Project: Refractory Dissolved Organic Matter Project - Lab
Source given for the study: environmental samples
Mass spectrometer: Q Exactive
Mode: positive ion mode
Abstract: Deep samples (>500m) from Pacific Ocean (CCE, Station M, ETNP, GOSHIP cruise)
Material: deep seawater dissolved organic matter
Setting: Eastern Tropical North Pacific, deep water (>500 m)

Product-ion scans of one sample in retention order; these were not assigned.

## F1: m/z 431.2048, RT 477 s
Peak m/z  Height
371.187  1000
353.176  853
339.160  827
399.181  782
311.164  659
371.149  586
321.149  562
325.180  554
325.151  554
357.171  552
413.193  549
311.129  493
293.154  489
353.138  462
385.202  440
381.171  437
283.133  435
399.137  435

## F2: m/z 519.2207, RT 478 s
Peak m/z  Height
519.223  1000
487.192  40
475.237  32
501.201  31
245.117  23
381.169  22
457.221  18
367.155  18
443.204  17
339.123  16
339.161  16
427.176  16
311.163  16
349.143  16
365.174  15
383.185  15
203.105  14
311.128  14

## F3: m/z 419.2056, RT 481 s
Peak m/z  Height
341.174  1000
359.185  892
359.150  837
387.182  721
327.158  695
265.104  595
345.170  594
299.163  571
387.138  536
369.170  518
313.179  498
327.122  498
309.148  496
401.196  496
341.138  477
313.144  468
299.133  460
323.163  456

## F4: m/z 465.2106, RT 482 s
Peak m/z  Height
433.187  1000
355.156  681
373.160  671
327.160  646
405.199  618
337.145  517
341.140  511
313.144  495
345.173  486
331.158  424
245.118  417
387.183  414
285.149  411
447.207  402
309.150  388
391.180  387
299.129  376
327.124  375

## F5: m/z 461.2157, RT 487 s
Peak m/z  Height
383.185  1000
443.202  981
401.197  978
341.174  964
369.170  869
429.196  854
323.164  771
309.148  698
323.126  650
351.157  607
387.177  599
355.193  595
429.152  562
355.154  557
341.137  553
281.117  524
365.175  515
401.153  497

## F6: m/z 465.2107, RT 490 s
Peak m/z  Height
465.216  1000
433.185  57
405.200  40
373.163  39
355.154  32
447.200  31
327.160  30
429.191  29
313.144  29
387.186  23
167.071  22
369.171  22
341.139  21
215.107  21
253.123  21
207.103  20
219.102  20
257.117  20

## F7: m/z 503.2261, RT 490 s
Peak m/z  Height
503.233  1000
55.913  62
471.202  49
55.909  41
443.205  39
459.186  31
459.237  28
379.191  27
411.180  26
383.184  24
351.157  24
485.217  24
369.168  24
453.194  23
179.105  22
217.121  22
397.200  22
189.089  22

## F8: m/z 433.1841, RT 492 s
Peak m/z  Height
433.179  1000
401.155  78
373.166  76
355.193  72
355.155  66
313.145  62
341.140  61
341.177  57
401.199  55
373.203  52
295.134  43
327.160  42
415.213  42
383.188  40
299.129  40
323.166  40
359.151  39
313.181  39

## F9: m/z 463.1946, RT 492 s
Peak m/z  Height
463.190  1000
431.164  48
403.173  41
419.201  28
325.143  28
371.187  25
339.159  25
385.204  25
445.227  23
343.154  22
353.137  22
311.128  22
385.161  22
325.179  22
389.199  21
431.220  20
371.149  20
283.132  19

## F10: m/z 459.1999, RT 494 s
Peak m/z  Height
459.197  1000
51.022  62
427.172  46
399.175  41
339.161  40
415.210  40
367.156  37
381.207  36
353.176  33
367.193  33
381.169  32
441.230  30
399.223  30
321.151  27
385.166  26
325.146  26
335.166  23
413.190  22

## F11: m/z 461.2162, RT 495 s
Peak m/z  Height
429.194  1000
369.169  944
341.174  877
383.185  847
323.164  745
387.180  745
443.206  722
401.196  696
365.175  672
309.148  640
401.153  633
355.154  598
313.143  570
337.176  569
323.127  552
355.185  549
429.152  548
295.132  542

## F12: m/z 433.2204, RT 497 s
Peak m/z  Height
373.203  1000
355.192  878
373.162  797
313.145  752
341.176  748
341.139  678
295.135  665
327.160  615
415.213  604
401.154  592
355.154  575
323.165  568
359.185  560
383.187  532
401.199  531
295.169  509
359.150  486
299.163  459

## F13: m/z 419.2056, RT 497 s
Peak m/z  Height
419.211  1000
341.176  116
327.160  110
359.186  106
387.180  103
299.165  94
369.171  72
359.149  66
323.165  65
295.169  64
401.195  64
313.181  63
345.171  61
285.149  59
281.154  57
309.149  57
327.123  56
299.129  56

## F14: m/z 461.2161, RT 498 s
Peak m/z  Height
429.196  1000
383.184  937
351.158  895
369.169  870
341.174  813
327.157  794
401.197  783
387.181  768
355.153  764
443.199  743
401.153  719
417.232  701
313.143  647
359.186  608
355.190  594
337.179  585
429.152  583
323.163  571

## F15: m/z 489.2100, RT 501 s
Peak m/z  Height
489.207  1000
457.178  41
471.239  33
445.220  32
369.172  27
411.219  26
457.239  24
337.181  24
351.161  23
429.189  23
135.081  22
411.180  20
123.081  20
217.123  20
281.154  20
337.144  19
379.192  19
191.107  19

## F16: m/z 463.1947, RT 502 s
Peak m/z  Height
463.189  1000
403.172  36
343.153  35
431.163  32
339.158  28
353.174  27
311.163  27
283.131  24
431.215  23
371.187  23
371.147  23
325.143  23
385.206  22
445.231  21
353.137  20
419.202  20
389.157  20
403.222  20

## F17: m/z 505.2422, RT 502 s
Peak m/z  Height
505.246  1000
461.208  76
473.227  61
445.180  60
327.157  57
395.187  52
473.165  52
367.191  47
353.176  45
339.160  44
487.236  43
149.096  38
487.194  37
469.223  36
427.214  36
409.200  36
367.155  34
285.147  33

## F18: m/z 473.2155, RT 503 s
Peak m/z  Height
473.218  1000
441.189  53
381.169  38
413.197  31
455.199  30
339.158  30
395.224  26
353.174  25
349.178  24
367.189  23
335.163  23
363.158  21
177.090  21
311.163  21
297.147  21
395.184  21
429.185  20
427.208  20

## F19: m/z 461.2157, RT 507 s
Peak m/z  Height
461.222  1000
429.193  45
383.183  41
443.201  39
401.200  36
309.150  32
369.174  31
351.161  29
355.192  27
369.208  27
323.166  26
341.178  25
327.161  24
417.231  24
313.145  24
337.181  23
337.145  23
397.203  22

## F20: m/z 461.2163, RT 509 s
Peak m/z  Height
461.222  1000
429.190  51
401.198  39
323.165  38
369.171  36
443.199  33
341.175  32
383.185  31
351.160  28
309.150  27
417.230  26
401.151  25
355.192  23
341.139  21
299.166  21
355.155  21
365.175  20
295.133  20

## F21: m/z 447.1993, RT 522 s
Peak m/z  Height
447.196  1000
387.178  47
369.208  46
415.169  41
327.160  35
429.232  31
373.199  31
355.157  31
387.224  31
369.170  31
403.208  30
327.196  30
415.219  30
309.148  30
323.164  30
355.186  29
341.176  27
295.132  26

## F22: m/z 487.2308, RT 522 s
Peak m/z  Height
487.238  1000
455.207  38
427.212  32
395.182  32
469.215  29
443.248  28
367.191  27
353.176  27
349.179  26
367.154  25
409.204  25
469.264  22
335.164  21
229.122  21
480.004  21
381.171  21
413.198  20
233.116  20

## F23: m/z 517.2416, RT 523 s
Peak m/z  Height
517.246  1000
485.217  38
473.255  37
499.232  23
121.101  20
261.111  20
161.132  20
169.085  19
269.019  19
337.141  18
397.203  18
504.000  18
457.225  18
187.112  17
137.095  17
407.187  17
245.116  17
267.139  17

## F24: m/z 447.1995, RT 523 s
Peak m/z  Height
447.196  1000
415.170  61
373.204  42
355.184  41
355.159  41
327.161  40
387.180  37
369.206  37
309.150  33
369.171  32
309.179  30
337.181  30
403.209  30
267.139  30
415.217  29
429.234  29
337.145  28
387.224  27

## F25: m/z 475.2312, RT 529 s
Peak m/z  Height
443.207  1000
365.176  648
457.216  604
383.188  587
415.212  561
337.182  545
337.144  517
397.200  503
351.161  487
341.177  469
355.193  465
323.165  426
309.150  409
327.159  409
431.246  404
369.172  373
309.186  366
401.199  352

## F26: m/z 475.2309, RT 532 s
Peak m/z  Height
443.206  1000
383.183  893
365.175  817
337.179  706
401.196  634
351.157  629
415.214  628
355.189  623
397.200  620
425.196  563
369.168  563
337.141  548
431.240  543
215.105  535
323.164  519
259.132  512
457.219  492
341.174  492

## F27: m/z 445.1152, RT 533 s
Peak m/z  Height
445.115  1000
430.090  9
367.190  7
413.193  6
385.202  5

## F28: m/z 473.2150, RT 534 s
Peak m/z  Height
473.212  1000
441.183  39
395.222  29
455.242  27
321.185  26
441.240  25
381.206  24
381.169  24
429.224  24
413.243  23
413.188  22
339.160  20
307.169  20
367.191  19
335.165  19
363.158  19
189.090  17
231.101  17

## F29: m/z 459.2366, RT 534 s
Peak m/z  Height
459.239  1000
51.022  118
427.215  99
399.220  81
399.176  79
381.207  78
51.026  75
367.191  74
367.154  69
441.226  65
427.164  65
385.201  64
339.196  63
339.159  59
293.153  55
279.136  53
349.180  50
353.213  49

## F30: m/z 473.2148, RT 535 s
Peak m/z  Height
473.211  1000
441.182  37
353.174  31
367.188  25
441.239  24
455.242  22
381.207  21
413.193  21
399.217  21
335.163  21
429.225  20
395.223  20
339.158  20
363.196  20
325.143  18
381.170  17
423.217  16
293.153  16

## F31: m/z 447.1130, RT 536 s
Peak m/z  Height
447.114  1000
387.221  20
415.167  17
355.193  17
387.183  14
411.180  14
267.139  14
369.208  14
299.166  13
415.215  13
327.160  13
355.154  13
429.231  12
397.203  12
432.093  12
309.187  12
295.134  11
327.197  11

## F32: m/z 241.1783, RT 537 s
Peak m/z  Height
241.177  1000
213.127  21
199.111  11
213.090  11
223.111  10
181.101  9
195.116  7
185.095  7
223.148  6
163.148  6
199.148  6
157.101  5
209.096  5
181.086  5
197.131  5

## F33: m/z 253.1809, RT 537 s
Peak m/z  Height
197.117  1000
141.054  220
253.179  111
225.127  65
179.106  64
211.111  51
182.015  32
193.101  31
235.112  29
225.091  28
211.148  28
179.143  25
207.116  22

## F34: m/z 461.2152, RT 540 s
Peak m/z  Height
461.213  1000
429.186  31
369.168  31
443.199  27
417.222  26
401.192  24
425.189  23
351.186  23
351.165  22
323.164  22
309.147  22
355.189  21
369.206  21
383.183  20
337.141  20
383.222  19
429.228  19
171.116  18

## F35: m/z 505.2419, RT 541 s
Peak m/z  Height
505.248  1000
473.216  49
461.252  27
469.223  23
395.188  23
123.081  20
445.227  20
217.122  19
353.176  19
431.209  19
469.184  18
487.230  18
335.165  17
151.075  17
349.180  16
95.085  16
413.196  16
325.181  16

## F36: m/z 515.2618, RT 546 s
Peak m/z  Height
515.261  1000
483.242  38
455.245  36
471.275  34
423.217  33
217.123  32
243.139  32
133.101  32
504.002  31
497.252  31
159.117  31
479.204  30
269.155  29
225.127  27
241.122  27
175.111  27
121.101  26
377.173  26

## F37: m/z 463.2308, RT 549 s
Peak m/z  Height
431.208  1000
427.208  917
353.173  646
325.178  590
269.152  555
445.223  533
371.187  533
311.163  522
307.167  508
403.214  445
293.152  439
217.121  423
109.064  420
247.130  412
456.001  409
215.105  406
167.069  404
163.074  390

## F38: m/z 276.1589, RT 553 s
Peak m/z  Height
276.159  1000
261.126  13

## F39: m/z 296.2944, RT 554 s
Peak m/z  Height
296.294  1000
236.152  12
268.142  9
264.196  8
254.125  8
236.114  8

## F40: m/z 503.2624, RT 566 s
Peak m/z  Height
503.256  1000
471.243  62
55.918  57
467.204  54
55.913  48
443.244  35
163.111  34
271.168  33
81.069  31
133.100  31
121.100  30
135.079  30
233.116  30
149.095  29
191.105  29
393.206  28
119.085  28
217.121  27

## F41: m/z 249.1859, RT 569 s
Peak m/z  Height
249.184  1000
193.122  310
229.065  17
221.133  14
243.080  11
175.147  11
137.059  10
189.090  10
203.178  9
189.127  8
234.140  8
231.174  8
221.095  7
207.116  7
221.190  7
234.103  7

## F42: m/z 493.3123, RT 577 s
Peak m/z  Height
116.052  1000
493.315  589
88.021  376
427.062  164
423.032  128
457.217  128
403.994  106
380.009  81
425.047  78
401.045  78
361.998  75
421.019  65
401.976  65
72.081  60
419.060  58
114.036  53
117.056  50
479.999  42

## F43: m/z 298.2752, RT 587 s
Peak m/z  Height
263.237  1000
155.143  992
245.225  799
95.085  752
253.251  710
238.129  522
137.131  450
81.069  443
97.100  428
123.116  427
109.100  419
224.151  386
238.214  381
270.190  368
281.246  364
283.112  352
137.094  352
147.116  347

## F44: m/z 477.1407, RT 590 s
Peak m/z  Height
477.139  1000
255.083  198
53.016  49
441.168  30
441.227  19
297.092  18
276.905  9
53.027  8
290.920  8
311.163  7
119.085  7
53.025  7
227.088  7
457.005  7
95.085  7
251.142  6
53.029  6
181.046  6

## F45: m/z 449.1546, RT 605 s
Peak m/z  Height
133.064  1000
421.133  605
426.138  185
444.149  137
403.120  131
383.096  80
432.001  38
413.231  30
370.042  29
405.240  29
123.079  26
389.211  26
417.213  26
389.249  24
401.115  23
368.040  22
406.116  21
255.138  21

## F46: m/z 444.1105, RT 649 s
Peak m/z  Height
431.999  1000
433.004  767
412.292  528
328.149  369
402.071  352
269.087  350
110.998  344
187.820  337
215.037  335
94.926  332
388.681  323
184.200  321
91.933  292
60.941  275

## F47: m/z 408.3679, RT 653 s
Peak m/z  Height
205.121  1000
223.132  349
137.130  318
177.127  299
135.116  215
260.976  211
186.221  182
125.879  171
274.748  171
62.964  164
63.954  163
221.975  156
89.090  153

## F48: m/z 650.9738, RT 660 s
Peak m/z  Height
512.987  1000
514.986  646
489.123  456
415.088  366
433.061  307
430.108  305
569.049  270
352.935  260
541.054  256
349.192  222
334.170  216
487.121  204
428.113  201
264.150  187
198.994  162
354.936  157
276.905  142
312.034  141

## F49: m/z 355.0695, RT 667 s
Peak m/z  Height
91.057  1000
285.009  790
303.019  414
268.978  338
286.988  252
114.073  225
304.998  91
213.197  50
73.046  38
326.675  38
326.035  37
67.936  36
202.107  35
344.912  34
173.005  33
152.067  33
117.997  32
74.966  32

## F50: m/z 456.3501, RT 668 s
Peak m/z  Height
316.156  1000
407.297  967
371.161  905
161.819  479
119.030  339
449.106  335
141.126  329
381.846  311
111.957  299
71.085  296
55.907  282
57.086  277
63.912  273

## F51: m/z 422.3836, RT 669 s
Peak m/z  Height
422.378  1000
87.044  256
397.113  171
417.141  171
332.293  108
408.003  108
286.701  69
390.341  67
189.798  66
208.133  62
112.960  59
237.199  59
100.135  58
150.805  57
89.077  51
237.904  51

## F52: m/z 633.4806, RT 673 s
Peak m/z  Height
266.172  1000
491.347  201
197.231  65
559.718  63
421.298  61
247.800  59
120.053  57
172.962  57
328.070  56
101.934  55
234.771  55
304.303  54
73.075  54
554.041  52
268.835  51
296.730  50
67.100  46

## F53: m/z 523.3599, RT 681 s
Peak m/z  Height
523.353  1000
211.094  196
267.120  72
463.301  39
313.274  39
506.417  25
495.284  24
77.973  24
463.081  22
105.021  21
115.138  20
374.780  20
147.084  19

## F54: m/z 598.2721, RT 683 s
Peak m/z  Height
470.359  1000
172.131  134
124.086  72
414.114  66
140.106  64
414.329  60
555.211  48
277.986  46
74.953  43
559.114  43
231.924  42
211.048  40
497.588  40
81.881  39
126.847  37
61.021  35

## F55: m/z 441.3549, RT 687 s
Peak m/z  Height
441.358  1000
373.158  60
315.155  56
383.183  32
84.931  13
383.227  13
181.058  12
218.179  12
57.042  10

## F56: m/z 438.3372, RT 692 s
Peak m/z  Height
438.337  1000
256.227  110
224.200  63
337.343  30
296.744  27
223.029  27
335.967  26
141.119  26
212.211  25
336.403  25
356.204  24
98.931  23
432.226  23
50.978  23
83.954  22
51.991  22
173.190  22
124.079  22

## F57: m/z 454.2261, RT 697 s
Peak m/z  Height
336.799  1000
425.321  280
62.087  266
266.275  262
403.193  258
61.936  256
245.200  249
160.912  246
137.175  235
231.777  228
52.048  223
93.012  222
142.971  220
261.058  219
106.117  215
91.909  206
66.981  204

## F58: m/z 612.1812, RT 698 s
Peak m/z  Height
357.067  1000
355.069  618
239.094  570
91.057  436
356.069  428
299.061  384
301.059  343
167.055  338
241.091  264
285.009  210
300.062  197
420.992  189
375.077  184
240.095  182
287.009  149
303.019  131
373.079  111
114.073  105

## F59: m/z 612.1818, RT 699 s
Peak m/z  Height
357.067  1000
355.069  601
239.094  551
91.057  462
356.069  427
299.061  385
301.059  323
167.055  289
241.091  266
240.095  206
285.009  203
375.078  202
420.992  201
300.061  179
287.010  157
373.079  123
303.019  120
305.018  110

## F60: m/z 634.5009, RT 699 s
Peak m/z  Height
634.499  1000
376.317  683
266.172  142
281.171  116
377.321  32
376.277  16
391.322  15
